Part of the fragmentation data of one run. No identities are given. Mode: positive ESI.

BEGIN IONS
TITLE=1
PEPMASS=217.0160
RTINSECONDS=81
97.995 31
98.991 23
107.001 34
116.005 25
137.001 100
138.000 51
146.006 81
147.004 24
176.010 26
177.004 22
END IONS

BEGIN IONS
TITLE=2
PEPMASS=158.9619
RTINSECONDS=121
97.971 9
97.995 41
107.000 100
108.000 6
116.006 26
116.975 7
125.012 5
137.002 20
138.000 7
146.008 18
END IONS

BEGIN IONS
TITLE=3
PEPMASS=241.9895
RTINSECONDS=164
123.009 8
155.016 9
162.972 100
163.981 9
164.969 7
167.106 9
168.985 8
180.132 11
180.985 29
221.028 9
END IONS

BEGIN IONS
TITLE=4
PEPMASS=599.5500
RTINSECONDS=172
133.082 9
283.125 8
327.256 8
334.023 8
358.101 10
391.138 8
460.414 9
487.883 10
519.988 9
599.549 100
END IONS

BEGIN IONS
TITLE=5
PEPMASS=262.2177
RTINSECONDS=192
129.038 8
146.099 7
147.103 20
176.124 7
187.127 9
205.127 9
216.175 100
217.175 8
225.097 9
262.218 50
END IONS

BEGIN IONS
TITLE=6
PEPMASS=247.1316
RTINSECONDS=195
121.063 9
128.156 9
142.084 9
166.965 9
187.004 14
203.103 10
204.108 23
205.112 9
210.064 8
247.132 100
END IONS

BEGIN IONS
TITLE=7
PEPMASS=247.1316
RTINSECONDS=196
162.973 9
203.105 10
203.147 8
204.107 19
205.112 12
215.102 7
222.118 8
245.103 8
245.150 9
247.132 100
END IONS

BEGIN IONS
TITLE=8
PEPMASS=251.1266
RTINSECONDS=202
109.106 5
152.016 8
172.172 7
199.997 6
217.078 9
217.119 11
221.090 6
233.155 10
249.144 9
251.125 100
END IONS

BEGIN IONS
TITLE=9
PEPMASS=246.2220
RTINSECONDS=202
147.104 13
159.077 9
179.052 10
192.076 8
203.103 27
204.114 20
211.147 8
225.106 9
231.142 9
246.223 100
END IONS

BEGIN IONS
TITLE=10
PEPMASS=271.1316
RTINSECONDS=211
126.042 9
131.083 11
134.978 12
160.049 9
169.840 10
194.990 17
195.080 9
218.026 12
269.134 10
271.130 100
END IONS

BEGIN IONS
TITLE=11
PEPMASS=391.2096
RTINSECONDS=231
135.043 21
151.037 23
179.066 31
191.069 100
245.115 40
247.128 53
263.086 20
303.125 21
355.193 23
391.209 42
END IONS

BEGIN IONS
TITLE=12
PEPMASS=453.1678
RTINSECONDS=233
247.092 7
280.060 7
281.143 6
297.135 10
302.074 6
359.334 7
387.193 8
416.208 7
451.267 11
453.169 100
END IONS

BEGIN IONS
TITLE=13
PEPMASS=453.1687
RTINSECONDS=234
193.082 9
233.112 7
256.072 6
281.027 6
289.077 7
346.171 6
351.702 8
451.210 10
451.242 10
453.165 100
END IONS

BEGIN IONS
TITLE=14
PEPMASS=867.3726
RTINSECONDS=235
103.983 5
175.124 5
345.164 6
374.201 5
437.191 25
438.196 6
453.168 100
454.174 21
455.169 10
459.242 6
END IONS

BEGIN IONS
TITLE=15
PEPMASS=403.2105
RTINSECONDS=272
165.050 17
205.084 69
245.116 100
246.121 16
291.181 17
299.162 22
327.195 17
357.166 44
401.215 16
403.207 28
END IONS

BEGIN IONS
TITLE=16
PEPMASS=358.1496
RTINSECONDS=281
140.985 14
186.032 34
191.142 17
235.136 12
244.077 11
260.067 16
262.094 11
281.171 91
282.172 13
358.148 100
END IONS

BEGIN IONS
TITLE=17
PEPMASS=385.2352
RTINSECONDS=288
121.061 11
209.113 14
213.115 15
235.129 16
261.101 11
267.219 12
309.204 100
310.205 13
329.980 11
385.241 25
END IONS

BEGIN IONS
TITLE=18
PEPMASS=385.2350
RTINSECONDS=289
80.092 7
139.141 6
205.083 6
305.156 6
308.195 6
309.203 100
310.207 11
310.256 6
339.153 10
385.233 11
END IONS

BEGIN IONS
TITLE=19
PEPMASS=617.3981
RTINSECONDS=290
177.988 8
216.109 14
257.115 11
267.095 8
309.201 15
310.204 10
331.185 100
332.190 22
462.225 9
488.200 8
END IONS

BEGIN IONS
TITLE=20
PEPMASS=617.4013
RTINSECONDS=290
231.102 11
233.109 6
245.115 8
257.119 5
309.206 7
310.214 7
313.177 8
329.170 7
331.186 100
332.187 16
END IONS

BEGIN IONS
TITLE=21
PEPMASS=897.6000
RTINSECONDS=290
211.062 58
229.078 36
239.095 42
257.105 34
307.158 80
325.169 35
326.173 29
343.178 31
611.381 100
612.381 43
END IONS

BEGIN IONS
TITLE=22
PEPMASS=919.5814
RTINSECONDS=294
347.158 27
405.156 63
501.245 35
502.253 30
597.322 31
611.387 34
633.366 100
634.372 48
637.347 32
639.379 90
END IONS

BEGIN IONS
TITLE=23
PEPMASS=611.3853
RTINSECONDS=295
211.065 100
229.075 68
239.095 21
247.087 18
307.158 57
308.163 17
325.169 76
326.171 29
343.177 52
479.269 21
END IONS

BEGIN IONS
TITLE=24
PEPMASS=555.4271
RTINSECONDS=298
135.114 13
139.114 17
149.098 14
167.105 13
251.200 61
252.207 21
349.309 19
441.322 20
521.423 16
555.426 100
END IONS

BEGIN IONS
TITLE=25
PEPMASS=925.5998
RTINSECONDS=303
211.064 26
229.082 22
313.174 26
325.170 19
331.185 22
349.168 23
639.382 100
640.385 34
641.396 29
922.010 34
END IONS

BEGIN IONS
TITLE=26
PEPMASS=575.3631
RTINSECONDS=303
179.105 6
207.092 9
231.898 7
289.107 8
289.150 8
291.192 100
292.197 18
307.160 19
309.199 13
447.312 8
END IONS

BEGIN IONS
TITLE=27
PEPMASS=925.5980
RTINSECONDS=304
211.064 25
229.080 46
313.175 25
331.184 36
355.188 19
639.380 100
640.384 28
641.397 35
922.011 23
923.012 16
END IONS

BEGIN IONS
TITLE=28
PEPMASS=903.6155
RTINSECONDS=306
215.055 21
217.081 11
229.079 57
307.159 13
313.177 36
325.170 12
331.186 100
332.190 13
617.400 68
618.399 36
END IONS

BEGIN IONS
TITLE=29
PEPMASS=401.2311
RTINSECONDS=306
179.065 23
211.063 18
219.099 59
229.121 27
273.145 20
274.155 50
315.153 19
355.187 28
383.218 43
401.230 100
END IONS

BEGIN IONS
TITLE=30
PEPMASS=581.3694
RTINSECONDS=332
125.099 6
220.123 7
223.050 6
227.039 6
250.151 6
295.187 51
296.197 11
309.206 9
425.107 6
581.368 100
END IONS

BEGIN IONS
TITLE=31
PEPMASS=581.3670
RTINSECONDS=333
180.116 7
221.115 11
295.189 24
296.194 11
301.099 7
398.199 8
435.115 8
452.416 8
480.030 9
581.366 100
END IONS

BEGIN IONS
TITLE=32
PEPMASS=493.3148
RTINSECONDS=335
97.070 6
155.093 6
198.133 6
220.192 6
229.110 5
249.149 6
298.113 7
317.144 7
455.227 5
493.315 100
END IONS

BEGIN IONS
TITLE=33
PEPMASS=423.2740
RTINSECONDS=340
179.068 43
189.090 15
245.111 18
263.160 14
273.181 20
291.195 55
292.198 14
303.154 14
321.168 17
423.270 100
END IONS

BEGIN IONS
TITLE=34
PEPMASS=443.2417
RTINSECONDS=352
205.083 32
206.089 20
244.146 12
245.116 100
285.144 16
286.151 13
339.190 16
397.200 11
441.284 13
443.239 18
END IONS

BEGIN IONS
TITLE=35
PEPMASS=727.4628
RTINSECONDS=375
128.054 7
151.109 6
237.103 6
246.117 6
257.156 7
295.148 7
419.190 7
500.354 7
631.312 6
727.460 100
END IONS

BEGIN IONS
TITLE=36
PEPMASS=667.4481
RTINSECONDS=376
239.096 81
257.107 72
258.111 25
275.118 26
335.192 100
353.201 99
371.212 26
439.233 21
535.330 20
536.330 21
END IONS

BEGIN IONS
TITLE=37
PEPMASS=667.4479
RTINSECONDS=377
239.096 100
240.099 21
257.107 54
275.118 26
335.189 48
336.189 27
353.201 82
371.210 46
439.239 25
535.332 19
END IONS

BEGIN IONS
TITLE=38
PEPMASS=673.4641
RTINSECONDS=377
173.057 6
191.068 25
215.102 6
245.113 7
257.112 15
337.235 18
338.235 13
341.205 13
359.218 100
360.221 19
END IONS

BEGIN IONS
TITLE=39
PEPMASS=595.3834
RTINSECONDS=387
279.191 10
279.226 9
280.197 8
297.236 10
321.202 8
337.239 16
405.370 11
505.758 7
593.475 21
595.382 100
END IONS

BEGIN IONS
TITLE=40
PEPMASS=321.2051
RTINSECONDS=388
157.086 5
193.082 7
203.179 5
219.098 9
226.018 9
291.059 5
319.052 100
319.169 6
319.227 9
321.202 5
END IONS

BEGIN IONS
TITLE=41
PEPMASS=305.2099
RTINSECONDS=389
159.111 11
195.102 12
202.092 13
203.103 100
204.111 14
215.144 10
247.198 11
303.194 19
303.230 15
305.209 32
END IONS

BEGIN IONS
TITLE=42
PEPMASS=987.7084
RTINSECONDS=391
211.063 8
217.081 18
229.080 34
336.191 8
341.206 30
359.217 100
360.219 22
669.452 8
673.460 56
674.463 27
END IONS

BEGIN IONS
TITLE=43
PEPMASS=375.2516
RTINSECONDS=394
55.967 8
84.072 7
107.050 8
145.099 8
307.225 8
335.185 10
336.190 11
355.218 8
373.234 11
375.250 100
END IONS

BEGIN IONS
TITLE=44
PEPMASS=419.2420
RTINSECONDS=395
179.068 42
193.080 29
219.098 28
233.114 43
247.129 35
251.092 56
331.150 100
338.236 31
385.233 58
386.234 41
END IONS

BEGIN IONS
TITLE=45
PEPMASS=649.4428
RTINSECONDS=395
155.110 14
207.099 40
235.164 9
319.221 10
331.231 9
335.193 17
337.179 9
337.235 100
338.237 14
649.447 48
END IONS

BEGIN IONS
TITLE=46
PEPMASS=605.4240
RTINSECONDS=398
175.090 12
229.070 11
237.143 9
319.223 13
337.235 10
379.172 10
395.250 10
586.457 11
603.322 17
605.424 100
END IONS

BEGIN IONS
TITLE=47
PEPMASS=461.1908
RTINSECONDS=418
191.089 6
339.137 5
340.140 5
356.116 100
357.120 33
358.116 16
428.211 13
429.217 7
459.266 7
461.191 12
END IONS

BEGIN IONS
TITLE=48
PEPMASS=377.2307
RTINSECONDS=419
165.055 8
183.944 8
199.100 7
208.106 8
223.130 18
233.279 6
307.193 9
309.197 17
331.185 19
377.231 100
END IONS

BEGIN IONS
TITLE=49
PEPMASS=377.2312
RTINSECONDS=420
100.971 7
138.131 7
153.052 11
180.094 7
187.072 9
291.062 7
309.202 23
310.206 9
331.185 13
377.228 100
END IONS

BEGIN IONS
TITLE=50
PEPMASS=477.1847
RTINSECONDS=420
118.038 10
195.124 10
327.155 10
355.111 40
356.109 34
357.112 13
444.184 100
445.188 54
446.184 12
477.183 10
END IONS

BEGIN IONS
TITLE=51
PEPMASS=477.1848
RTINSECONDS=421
233.136 5
331.188 6
355.110 40
356.111 14
441.314 5
444.186 100
445.189 36
446.180 11
447.188 10
475.304 17
END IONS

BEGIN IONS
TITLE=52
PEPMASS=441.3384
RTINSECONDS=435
171.116 10
179.001 11
185.139 11
203.090 11
241.124 15
279.128 10
282.245 10
340.143 100
341.152 25
439.311 13
END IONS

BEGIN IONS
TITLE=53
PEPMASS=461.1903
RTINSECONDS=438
107.087 11
162.151 11
339.132 32
356.116 100
356.179 12
357.117 36
358.120 29
441.337 17
459.348 23
461.188 15
END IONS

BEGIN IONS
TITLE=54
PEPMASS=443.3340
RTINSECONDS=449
59.033 10
175.079 9
181.081 9
182.089 9
285.094 11
340.147 13
392.734 11
441.268 11
441.782 13
443.335 100
END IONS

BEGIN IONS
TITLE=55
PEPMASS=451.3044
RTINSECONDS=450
127.958 10
207.100 77
208.101 10
235.100 11
291.195 38
319.223 18
349.199 12
417.304 13
417.343 10
451.305 100
END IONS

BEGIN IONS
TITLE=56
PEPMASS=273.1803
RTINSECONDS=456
126.098 10
185.031 9
209.116 10
212.208 19
213.219 13
229.217 27
230.220 80
248.234 14
260.993 10
273.180 100
END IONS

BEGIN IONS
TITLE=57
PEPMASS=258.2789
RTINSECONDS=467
105.012 7
138.052 7
151.119 6
162.103 6
171.061 7
200.160 6
211.205 8
234.165 6
256.264 42
258.279 100
END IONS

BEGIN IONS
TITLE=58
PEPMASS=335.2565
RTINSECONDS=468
110.037 5
149.092 5
193.084 4
223.130 4
235.132 31
236.136 7
319.223 11
333.168 4
333.243 6
335.256 100
END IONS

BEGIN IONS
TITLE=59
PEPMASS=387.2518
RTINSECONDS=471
177.088 17
217.118 44
257.155 19
258.160 87
276.171 23
299.161 81
300.162 27
369.241 35
385.295 17
387.251 100
END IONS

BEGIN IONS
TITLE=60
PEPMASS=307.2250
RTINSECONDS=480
54.898 3
123.118 3
259.241 9
260.241 3
261.229 4
273.255 4
305.163 13
305.208 22
305.250 4
307.226 100
END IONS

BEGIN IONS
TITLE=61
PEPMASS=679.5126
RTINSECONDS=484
221.115 52
222.116 7
235.125 3
331.366 3
333.238 5
349.270 3
350.278 3
351.251 100
352.254 13
353.258 4
END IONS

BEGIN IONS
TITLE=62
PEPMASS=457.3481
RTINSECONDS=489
165.091 7
227.153 7
343.226 7
356.119 7
364.662 8
396.795 6
409.246 14
414.174 6
441.812 7
457.351 100
END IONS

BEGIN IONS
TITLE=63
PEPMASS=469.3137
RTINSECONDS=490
239.139 4
279.095 4
326.217 4
343.185 4
377.879 4
395.678 4
438.272 6
466.531 24
467.537 9
469.313 100
END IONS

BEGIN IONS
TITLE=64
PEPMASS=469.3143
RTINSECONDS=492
183.082 7
281.180 8
385.175 7
387.302 7
409.002 9
466.535 46
467.263 9
467.318 10
467.537 32
469.313 100
END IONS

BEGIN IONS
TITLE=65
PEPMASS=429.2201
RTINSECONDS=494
226.950 6
253.065 6
328.229 10
328.882 7
349.272 7
351.253 13
355.263 6
375.210 7
427.297 9
429.218 100
END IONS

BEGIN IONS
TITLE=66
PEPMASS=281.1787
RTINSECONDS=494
139.111 8
149.022 7
151.116 8
170.076 9
191.180 8
225.220 16
225.273 7
243.232 100
247.165 9
261.242 19
END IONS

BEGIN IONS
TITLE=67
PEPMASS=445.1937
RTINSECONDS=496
174.109 7
224.029 8
233.130 9
244.163 8
272.880 9
349.265 10
383.065 7
443.237 8
443.336 12
445.191 100
END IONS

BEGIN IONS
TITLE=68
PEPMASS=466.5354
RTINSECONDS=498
153.060 7
177.113 7
221.111 8
233.851 8
282.155 7
300.778 6
332.914 7
340.147 8
388.949 8
466.534 100
END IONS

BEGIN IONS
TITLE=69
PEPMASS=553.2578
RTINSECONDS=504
166.057 8
203.060 8
207.095 11
420.105 9
492.220 7
511.195 9
537.408 9
551.048 9
551.335 8
553.256 100
END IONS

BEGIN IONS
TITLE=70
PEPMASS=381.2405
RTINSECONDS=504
123.009 9
180.020 10
205.101 10
257.112 9
296.194 16
312.677 11
319.005 11
320.731 10
348.348 11
379.283 100
END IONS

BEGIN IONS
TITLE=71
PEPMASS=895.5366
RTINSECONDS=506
226.950 13
250.895 5
350.744 5
353.107 5
366.233 5
418.886 6
553.258 100
554.258 37
555.251 16
556.281 6
END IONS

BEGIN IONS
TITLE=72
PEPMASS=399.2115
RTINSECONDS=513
93.902 6
122.055 7
127.086 7
137.083 7
283.263 6
357.200 8
388.890 6
397.274 7
397.433 8
399.209 100
END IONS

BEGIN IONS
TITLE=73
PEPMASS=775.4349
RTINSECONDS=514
197.055 6
226.945 5
227.957 5
243.077 8
342.061 5
347.263 5
399.209 100
400.215 30
401.202 11
501.849 5
END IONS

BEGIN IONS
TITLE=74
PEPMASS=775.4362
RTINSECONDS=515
226.954 11
243.939 5
261.167 5
330.747 6
365.262 6
399.210 100
400.215 23
401.208 24
401.263 5
608.767 5
END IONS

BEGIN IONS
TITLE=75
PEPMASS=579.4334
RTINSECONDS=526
161.098 7
176.042 7
275.090 7
301.212 100
302.214 38
332.197 7
380.200 7
537.329 7
550.701 7
579.434 86
END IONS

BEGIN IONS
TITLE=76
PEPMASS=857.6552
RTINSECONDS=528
275.127 5
301.211 100
302.213 32
351.251 5
443.173 5
494.589 5
529.337 5
566.358 6
661.513 5
857.664 19
END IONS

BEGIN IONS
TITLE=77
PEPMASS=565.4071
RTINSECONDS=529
149.093 32
165.092 17
207.100 100
208.100 22
279.196 18
291.192 83
292.197 14
293.204 15
295.188 15
393.296 26
END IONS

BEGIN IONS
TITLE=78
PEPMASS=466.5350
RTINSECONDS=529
258.245 5
294.239 6
295.191 5
336.235 5
365.270 5
413.862 6
430.384 5
443.680 6
450.180 5
466.535 100
END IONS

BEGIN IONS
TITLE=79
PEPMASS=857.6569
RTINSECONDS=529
171.084 11
301.209 100
302.216 27
315.219 10
379.184 10
476.257 10
579.429 10
787.409 12
855.520 12
857.656 30
END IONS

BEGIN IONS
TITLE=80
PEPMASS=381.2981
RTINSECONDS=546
107.967 8
109.100 11
185.836 9
295.192 13
301.211 10
313.205 39
314.207 11
350.237 8
379.279 9
381.297 100
END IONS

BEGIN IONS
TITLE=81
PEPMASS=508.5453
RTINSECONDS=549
116.107 8
182.081 7
235.130 19
259.170 7
371.156 8
381.302 9
439.156 9
491.450 7
493.375 9
508.543 100
END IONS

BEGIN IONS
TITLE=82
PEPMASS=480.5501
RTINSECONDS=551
67.016 6
243.147 7
368.984 7
383.240 7
392.707 7
398.859 6
415.284 6
437.305 10
441.139 6
480.552 100
END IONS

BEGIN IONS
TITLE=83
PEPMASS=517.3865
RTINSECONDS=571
186.124 9
231.175 9
313.179 28
314.177 11
329.174 12
398.276 11
415.283 41
416.289 12
515.355 19
517.386 100
END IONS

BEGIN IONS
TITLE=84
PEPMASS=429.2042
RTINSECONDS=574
116.051 8
172.115 11
218.103 44
219.110 9
221.108 7
226.952 55
395.335 6
427.246 7
427.312 22
429.204 100
END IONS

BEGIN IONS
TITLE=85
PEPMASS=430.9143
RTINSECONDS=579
142.077 8
158.963 19
185.075 9
226.952 100
294.943 9
320.863 15
362.931 14
386.273 8
388.945 10
411.336 14
END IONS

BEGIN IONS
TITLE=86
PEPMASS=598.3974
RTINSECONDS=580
226.954 12
339.201 7
404.307 6
430.910 9
470.862 7
594.651 8
595.378 7
595.917 13
596.379 9
598.399 100
END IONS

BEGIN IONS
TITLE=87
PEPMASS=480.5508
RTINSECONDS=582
201.043 8
239.069 8
254.855 9
348.973 8
367.099 10
381.226 8
442.282 8
446.292 11
447.790 8
480.551 100
END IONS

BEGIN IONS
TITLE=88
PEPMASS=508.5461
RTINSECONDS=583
158.963 5
185.888 4
226.950 8
256.264 14
284.293 6
285.305 5
371.158 4
372.165 4
465.252 4
508.544 100
END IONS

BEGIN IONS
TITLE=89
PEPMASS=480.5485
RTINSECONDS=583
194.128 6
226.955 11
270.306 6
273.045 6
292.206 5
321.226 7
346.386 6
425.161 5
441.220 9
480.550 100
END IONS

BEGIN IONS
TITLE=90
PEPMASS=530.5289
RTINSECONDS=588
177.113 11
293.128 10
330.270 9
335.105 10
337.261 16
462.936 11
477.779 11
521.877 18
521.909 11
530.525 100
END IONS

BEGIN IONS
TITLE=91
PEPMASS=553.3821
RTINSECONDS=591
249.148 6
254.286 5
263.168 6
385.719 5
497.280 6
508.546 10
550.613 6
551.344 17
551.621 12
553.381 100
END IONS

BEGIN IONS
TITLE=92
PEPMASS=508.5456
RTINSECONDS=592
135.115 7
180.111 8
188.105 8
210.119 7
213.113 8
263.195 7
284.292 9
312.896 7
505.976 8
508.545 100
END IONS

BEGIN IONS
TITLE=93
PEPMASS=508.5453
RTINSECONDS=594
166.088 6
251.122 6
256.261 17
284.291 9
285.304 6
373.217 6
492.556 7
493.749 6
506.570 6
508.545 100
END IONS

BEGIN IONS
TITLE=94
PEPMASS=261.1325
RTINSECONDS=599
115.042 9
122.075 9
134.041 6
151.063 6
163.115 6
188.984 6
258.276 6
259.115 7
259.284 19
261.131 100
END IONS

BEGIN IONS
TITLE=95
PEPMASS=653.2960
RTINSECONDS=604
158.965 11
226.953 18
294.945 14
493.219 12
535.269 16
577.807 13
579.262 24
580.265 15
595.290 11
653.297 100
END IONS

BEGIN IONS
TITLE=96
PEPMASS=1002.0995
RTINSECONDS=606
226.953 16
378.945 8
437.300 9
494.565 100
495.300 18
495.572 30
496.310 9
765.189 9
770.870 8
949.788 8
END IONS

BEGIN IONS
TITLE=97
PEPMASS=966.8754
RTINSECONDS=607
330.961 3
413.270 3
492.548 4
494.566 100
495.176 3
495.300 40
495.570 47
496.308 11
496.565 6
966.875 3
END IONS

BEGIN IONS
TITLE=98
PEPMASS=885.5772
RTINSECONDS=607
410.474 7
413.267 45
414.267 9
415.267 5
494.565 100
495.299 91
495.566 35
496.302 38
496.569 8
497.313 9
END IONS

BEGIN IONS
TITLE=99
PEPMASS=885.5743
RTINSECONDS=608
410.472 19
413.264 28
414.262 13
415.223 6
494.564 98
495.297 100
495.568 37
496.298 19
496.570 14
497.569 7
END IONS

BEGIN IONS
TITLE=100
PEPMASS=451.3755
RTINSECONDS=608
207.883 4
261.019 4
304.132 4
333.271 4
339.772 5
406.361 4
413.265 23
414.273 13
449.251 4
451.374 100
END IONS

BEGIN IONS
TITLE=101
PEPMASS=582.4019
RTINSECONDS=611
158.961 6
245.109 5
306.906 5
310.181 5
397.240 6
516.812 5
549.811 5
579.252 5
579.417 8
582.402 100
END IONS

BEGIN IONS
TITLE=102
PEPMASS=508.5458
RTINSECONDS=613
165.056 4
256.265 11
259.120 4
284.298 9
300.165 5
371.169 7
427.162 4
464.514 5
492.553 6
508.545 100
END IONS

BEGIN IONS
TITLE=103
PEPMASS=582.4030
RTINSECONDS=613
226.955 9
243.173 7
362.924 5
378.919 6
430.950 5
444.863 9
447.915 6
471.890 5
553.405 6
582.402 100
END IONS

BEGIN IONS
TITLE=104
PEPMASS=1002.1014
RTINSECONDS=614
105.069 6
158.975 7
226.956 13
356.909 7
494.562 100
495.566 46
496.571 12
546.148 7
864.766 9
998.559 7
END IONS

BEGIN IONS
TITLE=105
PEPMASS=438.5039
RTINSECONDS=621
158.082 4
226.953 4
235.086 5
256.968 5
314.196 4
371.167 10
372.164 13
390.125 5
436.494 6
438.502 100
END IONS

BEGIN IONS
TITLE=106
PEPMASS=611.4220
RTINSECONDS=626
235.125 11
252.878 13
306.894 11
309.192 15
404.928 16
575.387 15
577.389 17
580.846 15
586.033 11
611.421 100
END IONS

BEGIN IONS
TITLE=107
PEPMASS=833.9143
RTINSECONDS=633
158.964 13
226.949 35
233.073 7
430.914 13
441.296 10
494.562 100
494.872 7
495.568 56
496.573 8
566.893 10
END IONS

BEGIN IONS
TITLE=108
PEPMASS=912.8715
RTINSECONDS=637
226.951 17
231.063 6
246.230 6
265.965 9
306.891 6
494.563 100
495.568 52
496.578 8
622.211 7
909.650 8
END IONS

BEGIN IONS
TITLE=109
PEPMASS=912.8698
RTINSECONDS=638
226.953 15
362.914 8
454.175 7
465.222 5
473.019 6
494.565 100
495.570 30
496.568 9
754.714 5
821.865 6
END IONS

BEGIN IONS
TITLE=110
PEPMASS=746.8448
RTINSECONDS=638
226.952 15
235.136 8
411.312 8
693.348 12
709.379 100
710.316 9
710.380 38
711.375 13
730.463 8
746.847 21
END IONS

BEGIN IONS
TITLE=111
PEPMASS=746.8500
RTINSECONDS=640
203.065 9
226.952 23
378.836 8
494.561 10
693.352 9
709.378 100
710.381 35
711.378 10
744.833 10
746.846 22
END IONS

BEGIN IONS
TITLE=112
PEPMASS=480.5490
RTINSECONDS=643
221.115 3
226.950 3
284.337 3
422.716 3
441.298 14
442.301 5
443.315 4
475.834 3
477.323 5
480.552 100
END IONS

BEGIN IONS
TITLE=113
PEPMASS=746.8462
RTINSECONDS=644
226.951 10
252.881 4
494.558 4
653.337 4
693.351 8
709.379 100
710.384 37
711.384 15
744.824 6
746.847 12
END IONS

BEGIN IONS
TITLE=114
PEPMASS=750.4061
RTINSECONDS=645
226.952 6
495.570 6
709.381 100
710.384 45
711.382 54
712.385 17
713.385 8
746.849 6
747.856 5
750.405 5
END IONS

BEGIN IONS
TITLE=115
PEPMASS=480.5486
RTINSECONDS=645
151.149 6
161.049 6
184.886 7
210.114 6
238.252 5
256.261 6
277.118 5
441.297 30
442.306 7
480.551 100
END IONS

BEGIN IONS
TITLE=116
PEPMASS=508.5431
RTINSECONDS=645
108.086 11
284.293 17
308.889 8
372.196 10
373.225 10
441.296 17
442.358 9
464.086 9
506.562 18
508.544 100
END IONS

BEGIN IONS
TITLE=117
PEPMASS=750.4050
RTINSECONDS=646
226.950 4
693.349 5
709.381 100
710.385 49
711.380 53
712.382 28
713.380 5
746.848 6
747.849 5
750.406 4
END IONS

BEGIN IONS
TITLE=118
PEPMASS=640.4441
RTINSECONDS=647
158.961 11
226.948 17
233.183 11
430.898 11
453.260 10
500.894 10
507.131 12
638.386 19
638.462 9
640.443 100
END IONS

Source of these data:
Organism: Cyanobacteria
Acquired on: maXis
Preparation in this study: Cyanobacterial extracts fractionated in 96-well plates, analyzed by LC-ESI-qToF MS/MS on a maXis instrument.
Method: LC-ESI-qToF MS/MS, maXis
Project: Cyanobacteria
